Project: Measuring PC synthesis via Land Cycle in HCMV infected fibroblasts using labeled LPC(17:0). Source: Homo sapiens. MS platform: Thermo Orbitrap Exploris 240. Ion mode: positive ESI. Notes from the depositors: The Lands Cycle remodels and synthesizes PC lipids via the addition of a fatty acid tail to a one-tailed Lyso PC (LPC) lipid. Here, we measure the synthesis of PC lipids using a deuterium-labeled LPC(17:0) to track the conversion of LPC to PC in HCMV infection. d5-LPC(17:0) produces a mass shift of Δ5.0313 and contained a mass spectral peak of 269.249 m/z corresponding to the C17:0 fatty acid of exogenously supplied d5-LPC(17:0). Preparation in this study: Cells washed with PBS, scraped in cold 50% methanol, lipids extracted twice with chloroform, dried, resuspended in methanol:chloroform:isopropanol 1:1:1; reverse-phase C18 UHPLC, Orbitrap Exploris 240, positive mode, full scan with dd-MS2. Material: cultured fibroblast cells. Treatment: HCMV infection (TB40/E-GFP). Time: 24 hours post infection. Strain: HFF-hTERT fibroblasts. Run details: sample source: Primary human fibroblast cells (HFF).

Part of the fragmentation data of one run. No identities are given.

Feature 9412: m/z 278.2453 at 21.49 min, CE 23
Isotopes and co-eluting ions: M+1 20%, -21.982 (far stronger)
50.976	12
119.104	11
123.119	14
149.023	14
164.891	17
178.132	15
202.090	24
278.246	100

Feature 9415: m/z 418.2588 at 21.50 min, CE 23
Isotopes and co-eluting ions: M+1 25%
89.942	72
125.994	79
228.971	100
374.729	71
405.173	69
418.258	98

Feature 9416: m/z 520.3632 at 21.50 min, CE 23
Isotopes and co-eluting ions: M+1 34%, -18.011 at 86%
82.090	48
90.977	55
98.095	52
156.171	53
173.218	47
187.238	47
228.970	100
279.031	48
330.728	58
405.218	51
416.045	53

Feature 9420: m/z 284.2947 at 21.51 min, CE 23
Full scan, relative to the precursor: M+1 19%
284.294	100

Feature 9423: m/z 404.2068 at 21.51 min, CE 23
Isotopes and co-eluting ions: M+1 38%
55.925	71
76.039	70
84.884	100
161.864	66
181.169	62
228.964	90
229.244	83
290.036	62
404.210	92

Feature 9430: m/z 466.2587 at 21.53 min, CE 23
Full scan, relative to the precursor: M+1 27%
107.967	88
110.965	47
169.883	45
381.166	100
398.836	54

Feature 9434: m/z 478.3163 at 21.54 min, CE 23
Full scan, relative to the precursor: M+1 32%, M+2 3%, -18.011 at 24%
81.868	44
149.084	43
228.958	55
228.971	100
351.231	47
403.437	48
429.723	48

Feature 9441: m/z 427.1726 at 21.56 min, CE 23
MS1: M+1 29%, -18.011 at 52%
57.070	2
71.086	2
81.070	3
90.977	2
155.143	2
171.062	1
171.880	1
228.968	2
326.687	1
333.887	1
427.173	100

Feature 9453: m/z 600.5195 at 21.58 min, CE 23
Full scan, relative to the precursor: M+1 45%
79.025	58
144.882	60
228.964	100
258.114	58
288.212	51
304.317	53
415.254	58

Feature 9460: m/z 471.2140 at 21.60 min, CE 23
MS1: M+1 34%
126.973	2
177.007	1
202.078	9
260.101	2
301.276	2
347.401	1
405.321	2
471.214	100

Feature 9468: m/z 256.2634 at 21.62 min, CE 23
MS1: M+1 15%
256.186	1
256.263	100

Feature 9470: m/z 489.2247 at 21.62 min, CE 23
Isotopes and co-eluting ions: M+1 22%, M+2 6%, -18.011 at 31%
202.078	2
228.963	1
377.187	1
433.251	1
489.225	100

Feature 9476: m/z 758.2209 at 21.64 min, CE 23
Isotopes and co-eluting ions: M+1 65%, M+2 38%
149.045	11
221.085	20
225.043	7
228.959	10
239.095	17
281.050	37
295.104	6
299.061	100
341.019	14
355.070	44
359.029	35
415.036	48
429.088	69
503.107	46

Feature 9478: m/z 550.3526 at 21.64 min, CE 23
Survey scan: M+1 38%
63.952	80
80.874	79
102.888	82
192.068	87
225.811	85
228.964	100
322.090	99
443.183	79

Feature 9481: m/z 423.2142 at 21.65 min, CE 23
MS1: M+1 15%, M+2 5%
87.948	1
89.060	1
93.096	1
99.007	1
126.877	1
133.086	1
163.967	1
171.031	1
228.969	1
363.790	2
381.800	1
423.214	100

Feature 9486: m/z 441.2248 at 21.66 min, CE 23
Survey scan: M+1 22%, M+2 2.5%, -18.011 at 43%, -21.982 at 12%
228.965	1
441.224	100

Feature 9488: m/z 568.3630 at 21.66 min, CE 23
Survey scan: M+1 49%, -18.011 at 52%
137.909	10
213.903	11
228.966	22
251.761	11
322.797	12
392.290	12
483.272	100
494.936	14

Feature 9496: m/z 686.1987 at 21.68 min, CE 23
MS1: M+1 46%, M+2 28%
221.084	14
225.043	11
239.096	11
341.018	13
355.070	27
356.070	17
357.069	31
359.027	20
360.029	19
361.028	18
429.088	45
430.089	38
431.086	100
686.200	13

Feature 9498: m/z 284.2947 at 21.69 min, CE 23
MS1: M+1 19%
284.294	100

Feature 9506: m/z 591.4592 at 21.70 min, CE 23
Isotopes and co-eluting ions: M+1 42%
228.970	1
591.459	100

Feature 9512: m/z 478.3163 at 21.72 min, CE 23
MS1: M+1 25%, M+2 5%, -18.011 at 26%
52.005	52
67.899	55
68.026	68
79.902	54
114.850	50
228.960	100
228.972	88
250.899	56
273.231	71
357.297	67
373.023	61
465.453	65

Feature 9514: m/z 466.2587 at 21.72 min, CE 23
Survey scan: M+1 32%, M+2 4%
59.077	50
70.046	43
70.983	44
107.967	58
151.961	51
181.975	49
202.089	95
381.168	100
438.293	46

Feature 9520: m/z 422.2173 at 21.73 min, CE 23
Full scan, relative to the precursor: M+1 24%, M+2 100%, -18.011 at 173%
57.007	25
160.836	26
244.869	27
363.790	100
374.387	31
381.799	56
391.680	33

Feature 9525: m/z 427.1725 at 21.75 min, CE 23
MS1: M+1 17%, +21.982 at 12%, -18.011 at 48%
81.070	2
90.977	2
125.074	2
155.143	2
170.048	1
228.968	2
277.338	1
283.942	1
415.121	1
427.172	100

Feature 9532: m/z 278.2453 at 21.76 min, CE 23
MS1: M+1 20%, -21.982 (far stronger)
67.976	14
129.937	15
228.966	16
278.246	100

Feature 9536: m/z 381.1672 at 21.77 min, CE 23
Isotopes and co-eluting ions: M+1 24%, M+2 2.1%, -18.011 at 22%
380.352	4
381.167	100
381.297	7
381.354	4

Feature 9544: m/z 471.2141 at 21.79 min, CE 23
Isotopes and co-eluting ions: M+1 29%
86.118	2
107.940	2
112.094	1
162.081	1
224.923	2
237.133	2
294.712	2
304.301	1
312.258	2
471.214	100

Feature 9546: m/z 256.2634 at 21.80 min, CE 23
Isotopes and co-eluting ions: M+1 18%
256.185	1
256.263	100

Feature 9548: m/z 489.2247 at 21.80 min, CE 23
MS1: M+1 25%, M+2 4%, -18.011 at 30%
228.968	1
377.188	1
433.249	1
489.224	100

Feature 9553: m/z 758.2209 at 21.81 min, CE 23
149.045	3
184.073	100
221.084	6
225.043	2
239.096	4
281.051	13
295.104	3
299.062	23
341.019	3
355.070	13
359.029	10
415.037	11
429.088	17
503.107	14

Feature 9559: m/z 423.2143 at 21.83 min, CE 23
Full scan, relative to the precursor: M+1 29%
89.060	1
97.877	1
133.086	1
201.983	1
228.961	1
228.973	1
363.790	1
421.265	1
423.214	100

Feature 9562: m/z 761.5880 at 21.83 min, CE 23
184.073	100
202.089	22
223.884	15
258.166	17
281.051	22
282.051	21
299.062	48
300.063	20
301.058	24
302.059	16
360.032	15
431.088	16
505.108	21
506.105	25

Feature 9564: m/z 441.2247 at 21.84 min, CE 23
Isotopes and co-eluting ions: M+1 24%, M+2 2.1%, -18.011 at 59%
228.959	1
441.224	100

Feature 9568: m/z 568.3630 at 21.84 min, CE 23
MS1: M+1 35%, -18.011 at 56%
99.918	13
160.050	14
187.173	14
202.078	100
219.777	14
221.152	14
355.776	15
360.772	13
447.992	13
459.657	14
483.271	31

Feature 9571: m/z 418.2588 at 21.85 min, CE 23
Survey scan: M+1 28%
67.089	31
78.903	31
193.027	34
228.958	38
228.971	61
288.868	34
418.259	100

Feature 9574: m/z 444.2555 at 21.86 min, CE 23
159.032	14
189.063	13
190.006	12
202.078	100
422.661	12
439.506	15
442.364	13

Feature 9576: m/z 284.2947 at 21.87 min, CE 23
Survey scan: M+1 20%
202.078	1
284.294	100

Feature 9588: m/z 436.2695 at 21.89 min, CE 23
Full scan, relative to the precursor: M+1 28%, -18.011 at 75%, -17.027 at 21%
50.005	38
91.881	39
199.787	41
228.967	100
354.985	39

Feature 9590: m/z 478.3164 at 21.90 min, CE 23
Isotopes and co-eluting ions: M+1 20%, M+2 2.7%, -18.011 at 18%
61.060	67
62.197	81
64.833	83
98.111	74
100.820	83
144.210	87
268.434	100
279.677	84
293.408	80
296.105	73

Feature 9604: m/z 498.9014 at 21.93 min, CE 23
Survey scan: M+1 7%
133.086	12
177.112	8
191.911	7
221.102	13
226.952	32
239.112	12
359.189	7
365.107	8
391.305	9
457.390	29
464.788	7
475.400	100
481.372	16

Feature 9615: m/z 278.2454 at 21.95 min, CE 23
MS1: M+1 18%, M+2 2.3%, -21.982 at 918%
85.978	9
121.885	8
221.777	9
228.967	19
278.245	100

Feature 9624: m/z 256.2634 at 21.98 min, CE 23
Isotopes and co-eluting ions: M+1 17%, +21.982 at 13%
256.186	1
256.263	100

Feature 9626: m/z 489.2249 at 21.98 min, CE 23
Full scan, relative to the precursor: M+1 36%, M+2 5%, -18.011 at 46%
61.954	1
78.920	1
100.941	1
147.957	1
208.252	1
358.785	1
433.249	1
489.224	100

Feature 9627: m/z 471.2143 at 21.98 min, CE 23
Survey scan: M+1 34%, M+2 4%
56.050	2
61.903	2
65.002	2
80.957	2
202.090	3
219.123	2
228.966	2
237.133	2
240.264	2
320.146	2
405.320	3
471.214	100

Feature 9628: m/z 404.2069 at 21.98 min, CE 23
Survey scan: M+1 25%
51.013	88
57.909	80
60.052	78
62.014	83
79.974	80
129.828	81
137.918	100
170.045	86
183.069	75
205.231	89
321.935	88
401.126	83

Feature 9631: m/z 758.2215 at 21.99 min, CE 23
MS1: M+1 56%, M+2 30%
149.045	20
167.056	10
221.085	23
225.043	10
239.095	16
281.051	51
295.103	11
299.062	100
341.019	15
355.070	45
359.028	35
415.037	49
429.089	71
503.108	66

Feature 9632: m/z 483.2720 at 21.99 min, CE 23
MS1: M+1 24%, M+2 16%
57.052	1
102.062	1
109.853	1
118.024	1
228.964	2
283.791	1
288.713	1
449.112	1
483.271	100

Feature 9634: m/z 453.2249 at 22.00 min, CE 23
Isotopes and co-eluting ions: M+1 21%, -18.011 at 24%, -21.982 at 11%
59.998	3
89.988	3
136.919	3
155.143	4
176.836	3
247.898	3
368.858	3
383.885	3
453.225	100

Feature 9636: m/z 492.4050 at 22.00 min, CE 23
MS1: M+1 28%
89.108	56
99.081	62
157.910	59
167.945	54
202.089	100
228.965	83
331.188	52
386.905	52

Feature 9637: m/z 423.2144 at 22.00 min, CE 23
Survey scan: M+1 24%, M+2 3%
76.067	1
79.013	1
96.010	1
221.077	1
324.334	1
363.789	1
423.214	100

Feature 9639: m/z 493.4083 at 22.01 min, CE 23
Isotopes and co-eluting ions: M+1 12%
55.921	35
103.930	41
130.925	34
135.081	100
209.118	75
241.108	39
325.181	56

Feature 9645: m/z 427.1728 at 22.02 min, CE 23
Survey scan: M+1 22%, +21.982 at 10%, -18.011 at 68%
66.098	3
80.908	3
116.038	3
151.903	3
174.928	3
351.685	3
385.802	3
413.976	3
427.173	100

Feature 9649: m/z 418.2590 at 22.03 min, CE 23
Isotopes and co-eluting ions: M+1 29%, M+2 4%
172.145	66
252.045	80
418.259	100

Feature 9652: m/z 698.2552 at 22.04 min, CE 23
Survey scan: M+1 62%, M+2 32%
227.868	74
239.095	100
295.103	97
391.804	83

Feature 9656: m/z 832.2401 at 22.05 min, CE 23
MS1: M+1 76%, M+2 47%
90.977	7
112.993	8
202.089	13
221.085	7
226.953	9
228.968	11
239.095	15
281.052	19
299.062	29
355.070	100
415.037	11
492.455	8
503.108	12
594.128	8

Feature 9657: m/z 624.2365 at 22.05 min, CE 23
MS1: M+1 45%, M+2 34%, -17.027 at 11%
189.976	44
228.966	100
273.258	49
333.173	45

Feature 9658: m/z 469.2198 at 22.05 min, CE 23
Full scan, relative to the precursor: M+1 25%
280.912	5
469.219	100

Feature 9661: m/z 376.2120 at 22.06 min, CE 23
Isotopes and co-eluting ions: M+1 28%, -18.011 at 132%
53.493	14
58.884	14
59.853	12
61.675	14
67.379	14
71.143	14
75.324	14
101.169	13
107.735	11
141.392	14
143.322	15
228.960	19
329.929	15
376.211	100

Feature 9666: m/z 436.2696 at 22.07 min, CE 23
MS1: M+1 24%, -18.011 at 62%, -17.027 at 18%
80.082	53
117.920	57
127.035	63
202.089	100

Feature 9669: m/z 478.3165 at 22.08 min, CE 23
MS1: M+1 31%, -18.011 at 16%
55.061	73
64.925	76
96.897	77
113.087	92
136.856	100
176.189	93
308.337	81

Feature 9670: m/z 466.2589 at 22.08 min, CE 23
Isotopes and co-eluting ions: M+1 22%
52.928	95
65.908	95
95.046	98
371.913	87
424.156	100
458.016	96

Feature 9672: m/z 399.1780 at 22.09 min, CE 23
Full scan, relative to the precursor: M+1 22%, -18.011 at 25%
134.117	1
399.178	100

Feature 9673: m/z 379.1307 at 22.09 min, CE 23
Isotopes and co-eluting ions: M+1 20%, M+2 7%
66.053	82
122.097	93
123.838	76
319.312	77
320.322	75
338.960	75
360.814	100

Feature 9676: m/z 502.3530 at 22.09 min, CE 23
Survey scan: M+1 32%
143.858	48
149.045	53
252.313	40
281.051	53
299.062	100
407.676	39
415.038	94

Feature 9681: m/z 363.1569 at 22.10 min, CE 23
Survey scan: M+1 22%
75.957	3
110.027	3
119.948	3
200.822	4
202.089	6
318.793	6
325.661	4
356.778	3
363.156	100

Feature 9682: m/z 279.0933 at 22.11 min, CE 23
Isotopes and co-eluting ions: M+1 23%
65.077	5
143.933	4
149.024	5
189.081	4
202.078	27
203.081	5
204.251	4
279.094	100

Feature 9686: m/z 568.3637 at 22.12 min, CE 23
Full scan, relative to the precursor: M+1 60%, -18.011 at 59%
68.076	16
202.077	100
228.972	18
287.714	17
553.518	16

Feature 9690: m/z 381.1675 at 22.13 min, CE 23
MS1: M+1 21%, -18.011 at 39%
50.918	1
83.059	1
85.064	1
97.969	1
164.178	1
202.077	6
222.072	1
228.970	2
314.278	1
331.094	1
373.403	1
381.167	100

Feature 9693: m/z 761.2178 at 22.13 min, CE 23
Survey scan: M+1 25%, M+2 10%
101.951	16
184.073	90
202.078	100
228.970	23
299.062	31
300.062	20
301.059	21
356.071	19
418.034	16
422.015	16
431.088	20
432.086	19
504.108	21
505.106	18

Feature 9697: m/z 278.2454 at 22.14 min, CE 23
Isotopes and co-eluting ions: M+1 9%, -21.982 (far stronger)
188.084	16
202.077	100
229.771	16
236.019	18
275.954	15
278.246	89

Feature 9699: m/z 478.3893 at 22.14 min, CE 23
85.018	14
89.915	13
112.090	13
152.819	13
202.077	100
305.788	14
406.833	14
459.415	15

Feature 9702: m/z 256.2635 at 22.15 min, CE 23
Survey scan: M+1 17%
256.186	1
256.263	100

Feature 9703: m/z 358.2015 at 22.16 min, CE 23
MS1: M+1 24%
58.985	38
81.062	46
98.989	50
109.070	62
202.089	84
228.966	70
332.729	47
358.203	100

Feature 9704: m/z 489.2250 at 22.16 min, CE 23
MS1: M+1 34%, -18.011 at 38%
82.924	1
144.135	1
400.987	2
418.994	1
434.910	1
489.225	100

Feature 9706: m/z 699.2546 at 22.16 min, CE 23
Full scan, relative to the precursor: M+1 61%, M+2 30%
86.047	96
114.146	86
136.076	93
141.047	100
468.749	86
642.059	95

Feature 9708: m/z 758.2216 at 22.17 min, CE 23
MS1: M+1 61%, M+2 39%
149.045	15
167.055	9
202.089	9
221.085	17
225.044	14
239.095	20
281.051	38
295.104	14
299.062	100
355.070	52
359.028	40
415.037	48
429.088	67
503.107	51

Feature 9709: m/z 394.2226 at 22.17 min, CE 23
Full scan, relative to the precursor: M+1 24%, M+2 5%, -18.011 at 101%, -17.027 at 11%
53.971	50
67.093	49
71.937	46
129.172	44
202.089	100
214.750	56
228.966	94
293.749	54

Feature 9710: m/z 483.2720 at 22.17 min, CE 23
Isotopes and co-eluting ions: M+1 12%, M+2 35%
132.020	49
202.089	100
228.964	80
263.145	50
341.818	44
414.772	50

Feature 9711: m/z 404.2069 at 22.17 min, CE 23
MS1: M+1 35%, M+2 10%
52.442	47
66.653	52
71.855	47
99.513	61
104.800	54
108.980	53
118.415	47
124.584	50
155.880	52
186.384	72
217.709	48
317.488	48
332.807	100
358.451	51

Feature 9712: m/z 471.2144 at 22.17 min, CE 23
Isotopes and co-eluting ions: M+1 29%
56.926	3
95.939	4
221.939	4
330.917	4
367.158	4
417.084	3
471.214	100

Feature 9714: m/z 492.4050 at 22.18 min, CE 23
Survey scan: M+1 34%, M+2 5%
97.022	42
160.154	48
228.962	100
228.975	50
255.971	47
394.900	47
444.196	52

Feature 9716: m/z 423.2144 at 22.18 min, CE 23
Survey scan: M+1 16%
105.894	2
148.010	1
228.961	2
316.737	2
405.252	2
423.214	100

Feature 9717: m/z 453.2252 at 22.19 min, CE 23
58.961	6
138.860	7
148.996	7
202.089	14
204.165	6
228.962	9
289.787	7
430.183	7
453.225	100

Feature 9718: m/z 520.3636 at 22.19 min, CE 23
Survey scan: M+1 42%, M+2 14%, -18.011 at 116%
74.976	46
185.922	49
202.089	100
413.678	45
437.865	45
462.313	49
509.793	55

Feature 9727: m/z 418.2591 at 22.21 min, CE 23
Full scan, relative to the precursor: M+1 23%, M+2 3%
50.021	80
51.317	88
53.422	96
57.378	91
69.805	90
117.176	92
132.276	88
133.934	90
138.605	79
143.574	85
209.576	100
335.124	86

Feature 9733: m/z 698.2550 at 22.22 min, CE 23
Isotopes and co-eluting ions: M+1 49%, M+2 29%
74.116	40
81.836	42
228.969	100
369.122	49
526.123	40

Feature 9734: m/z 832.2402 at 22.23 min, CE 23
134.838	9
163.976	10
202.089	16
221.084	11
228.967	14
239.095	17
281.051	14
299.062	25
353.336	8
355.070	100
415.036	25
429.089	18
503.109	13
656.125	9

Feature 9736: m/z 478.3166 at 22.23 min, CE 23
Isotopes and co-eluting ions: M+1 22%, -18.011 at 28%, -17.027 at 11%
88.875	80
248.985	81
300.273	77
414.254	100
432.215	73

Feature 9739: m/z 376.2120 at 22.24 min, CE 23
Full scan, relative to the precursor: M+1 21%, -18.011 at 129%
52.938	35
98.922	29
132.050	31
173.899	31
228.962	38
228.975	31
282.974	33
373.101	29
376.213	100

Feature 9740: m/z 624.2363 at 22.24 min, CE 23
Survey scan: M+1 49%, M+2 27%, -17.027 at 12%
89.909	51
202.089	100
212.006	46
228.965	85
357.191	45
361.383	49
554.279	49

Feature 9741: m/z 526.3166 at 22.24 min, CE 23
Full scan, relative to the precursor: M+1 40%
68.757	66
71.190	82
71.193	100
105.696	68
108.161	66
129.184	71
170.453	67
199.448	62
327.202	78
348.939	81
